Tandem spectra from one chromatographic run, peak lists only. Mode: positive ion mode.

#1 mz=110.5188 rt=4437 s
mz & RelativeIntensity \\
99.0128 & 4 \\
97.0096 & 4 \\
96.0094 & 4 \\
90.9480 & 3 \\
88.0045 & 29 \\
87.0043 & 100 \\
78.9993 & 4 \\
77.9992 & 56 \\
72.9375 & 5 \\
68.9938 & 3 \\

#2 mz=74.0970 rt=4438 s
mz & RelativeIntensity \\
74.0969 & 100 \\
70.0656 & 1 \\
57.0453 & 3 \\
57.0341 & 21 \\
56.0501 & 50 \\

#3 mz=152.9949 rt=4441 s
mz & RelativeIntensity \\
152.9947 & 13 \\
129.9788 & 16 \\
112.0179 & 3 \\
111.9684 & 100 \\
93.0701 & 3 \\
89.0022 & 4 \\
88.9526 & 19 \\
83.0496 & 6 \\
70.9423 & 75 \\
56.9654 & 6 \\

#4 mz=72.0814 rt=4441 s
mz & RelativeIntensity \\
72.0813 & 100 \\
70.0656 & 2 \\
57.0579 & 12 \\
56.0501 & 3 \\
55.0549 & 36 \\
55.0184 & 1 \\
53.0393 & 2 \\

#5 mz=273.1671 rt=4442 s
mz & RelativeIntensity \\
273.1669 & 100 \\
231.8982 & 3 \\
208.8823 & 3 \\
131.9741 & 3 \\
84.9600 & 4 \\
73.0446 & 3 \\
69.0704 & 3 \\
58.9610 & 4 \\
57.0705 & 5 \\
56.9654 & 10 \\

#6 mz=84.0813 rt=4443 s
mz & RelativeIntensity \\
84.0811 & 100 \\
82.0655 & 1 \\
67.0547 & 2 \\
56.0501 & 20 \\
55.0549 & 2 \\

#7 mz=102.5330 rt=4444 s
mz & RelativeIntensity \\
94.0537 & 2 \\
91.0281 & 2 \\
88.0235 & 3 \\
79.0183 & 38 \\
70.0130 & 30 \\
61.0078 & 3 \\
59.0609 & 3 \\
56.9655 & 100 \\

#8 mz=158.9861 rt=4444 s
mz & RelativeIntensity \\
158.9860 & 11 \\
136.0079 & 11 \\
135.9700 & 12 \\
117.9595 & 100 \\
116.0019 & 30 \\
97.9916 & 38 \\
94.9437 & 14 \\
90.9769 & 21 \\
76.9334 & 53 \\
58.9611 & 31 \\

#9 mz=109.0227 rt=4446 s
mz & RelativeIntensity \\
109.0224 & 5 \\
98.0136 & 3 \\
95.0119 & 3 \\
88.9527 & 3 \\
86.0067 & 100 \\
82.0654 & 3 \\
77.0015 & 52 \\
70.9421 & 4 \\
67.9963 & 2 \\
67.0547 & 3 \\

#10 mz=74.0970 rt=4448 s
mz & RelativeIntensity \\
74.0969 & 100 \\
70.0656 & 1 \\
57.0454 & 3 \\
57.0341 & 19 \\
56.0501 & 50 \\

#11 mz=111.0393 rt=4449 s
mz & RelativeIntensity \\
99.0135 & 4 \\
97.0096 & 21 \\
88.0045 & 100 \\
87.0044 & 9 \\
79.0183 & 4 \\
78.9993 & 15 \\
77.9992 & 5 \\
60.0451 & 3 \\
56.9653 & 5 \\

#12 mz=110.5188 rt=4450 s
mz & RelativeIntensity \\
99.0137 & 3 \\
97.0098 & 4 \\
96.0095 & 4 \\
90.9479 & 4 \\
88.0045 & 29 \\
87.0044 & 100 \\
78.9993 & 4 \\
77.9992 & 52 \\
72.9375 & 4 \\
68.9938 & 3 \\

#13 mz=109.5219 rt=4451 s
mz & RelativeIntensity \\
96.0094 & 4 \\
90.9479 & 3 \\
87.0044 & 100 \\
86.0068 & 4 \\
77.9992 & 57 \\
77.0016 & 2 \\
72.9375 & 5 \\
68.9939 & 2 \\

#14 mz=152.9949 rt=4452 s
mz & RelativeIntensity \\
152.9946 & 13 \\
129.9788 & 14 \\
113.9638 & 3 \\
111.9684 & 100 \\
89.0023 & 4 \\
88.9526 & 17 \\
83.0495 & 6 \\
79.0547 & 2 \\
70.9423 & 69 \\
56.9654 & 6 \\

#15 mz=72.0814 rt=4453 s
mz & RelativeIntensity \\
72.0812 & 100 \\
70.0657 & 2 \\
57.0579 & 11 \\
56.0501 & 3 \\
55.0549 & 34 \\
55.0186 & 1 \\
53.0393 & 1 \\

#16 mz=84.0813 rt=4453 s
mz & RelativeIntensity \\
84.0811 & 100 \\
67.0547 & 2 \\
56.0501 & 21 \\
55.0549 & 2 \\

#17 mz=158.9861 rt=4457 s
mz & RelativeIntensity \\
136.0080 & 11 \\
135.9702 & 13 \\
134.0123 & 11 \\
117.9595 & 100 \\
116.0020 & 33 \\
97.9916 & 42 \\
94.9437 & 13 \\
90.9769 & 20 \\
76.9334 & 52 \\
58.9611 & 27 \\

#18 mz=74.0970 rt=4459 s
mz & RelativeIntensity \\
74.0969 & 100 \\
70.0656 & 1 \\
57.0453 & 3 \\
57.0341 & 21 \\
56.0502 & 51 \\

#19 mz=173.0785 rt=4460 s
mz & RelativeIntensity \\
173.0784 & 100 \\
149.9401 & 30 \\
131.9741 & 12 \\
131.9296 & 40 \\
130.0646 & 4 \\
113.9638 & 5 \\
90.9035 & 44 \\
86.0967 & 10 \\
72.9376 & 4 \\
56.9654 & 11 \\

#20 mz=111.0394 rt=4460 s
mz & RelativeIntensity \\
99.0138 & 3 \\
97.0097 & 17 \\
88.0045 & 100 \\
87.0043 & 14 \\
79.0181 & 6 \\
78.9993 & 15 \\
77.9992 & 4 \\
60.0449 & 3 \\
56.9656 & 5 \\

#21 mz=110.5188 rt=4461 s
mz & RelativeIntensity \\
97.0098 & 6 \\
90.9480 & 4 \\
88.0046 & 29 \\
87.0044 & 100 \\
79.0183 & 3 \\
78.9993 & 5 \\
77.9992 & 46 \\
72.9376 & 8 \\

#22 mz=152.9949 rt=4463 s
mz & RelativeIntensity \\
152.9946 & 12 \\
129.9789 & 14 \\
113.9638 & 3 \\
111.9684 & 100 \\
93.0702 & 2 \\
89.0023 & 5 \\
88.9527 & 21 \\
83.0496 & 5 \\
70.9423 & 70 \\
56.9654 & 6 \\

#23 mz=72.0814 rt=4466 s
mz & RelativeIntensity \\
72.0813 & 100 \\
70.0656 & 2 \\
57.0580 & 11 \\
56.0501 & 2 \\
55.0549 & 35 \\
55.0185 & 1 \\
53.0393 & 2 \\

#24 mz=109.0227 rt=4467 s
mz & RelativeIntensity \\
109.0223 & 5 \\
98.0138 & 4 \\
95.0118 & 5 \\
88.9527 & 3 \\
87.0043 & 3 \\
86.0067 & 100 \\
82.0655 & 5 \\
77.0015 & 54 \\
70.9422 & 4 \\
67.9961 & 3 \\

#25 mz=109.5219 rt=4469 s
mz & RelativeIntensity \\
96.0096 & 4 \\
90.9480 & 3 \\
87.0044 & 100 \\
86.0066 & 3 \\
77.9992 & 57 \\
77.0015 & 2 \\
72.9375 & 4 \\
68.9939 & 2 \\

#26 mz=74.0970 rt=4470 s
mz & RelativeIntensity \\
74.0969 & 100 \\
70.0656 & 1 \\
57.0454 & 4 \\
57.0341 & 21 \\
56.0501 & 54 \\

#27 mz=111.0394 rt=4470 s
mz & RelativeIntensity \\
99.0136 & 3 \\
97.0098 & 22 \\
88.0045 & 100 \\
87.0044 & 15 \\
79.0181 & 4 \\
78.9992 & 14 \\
77.9992 & 5 \\
60.0449 & 4 \\
56.9655 & 6 \\

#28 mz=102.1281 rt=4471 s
mz & RelativeIntensity \\
102.1279 & 11 \\
88.0234 & 4 \\
79.0183 & 40 \\
70.0131 & 31 \\
61.0078 & 5 \\
56.9654 & 100 \\

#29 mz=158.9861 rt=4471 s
mz & RelativeIntensity \\
158.9859 & 12 \\
136.0079 & 14 \\
134.0124 & 15 \\
117.9595 & 100 \\
116.0019 & 39 \\
97.9915 & 49 \\
94.9438 & 17 \\
90.9769 & 22 \\
76.9334 & 58 \\
58.9611 & 35 \\

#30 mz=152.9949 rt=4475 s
mz & RelativeIntensity \\
152.9947 & 13 \\
129.9788 & 15 \\
113.9635 & 3 \\
112.0179 & 3 \\
111.9685 & 100 \\
89.0022 & 5 \\
88.9527 & 18 \\
83.0495 & 6 \\
70.9423 & 72 \\
56.9655 & 7 \\

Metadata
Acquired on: Q Exactive Plus
Method: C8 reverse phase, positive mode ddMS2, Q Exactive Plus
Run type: blank
Project: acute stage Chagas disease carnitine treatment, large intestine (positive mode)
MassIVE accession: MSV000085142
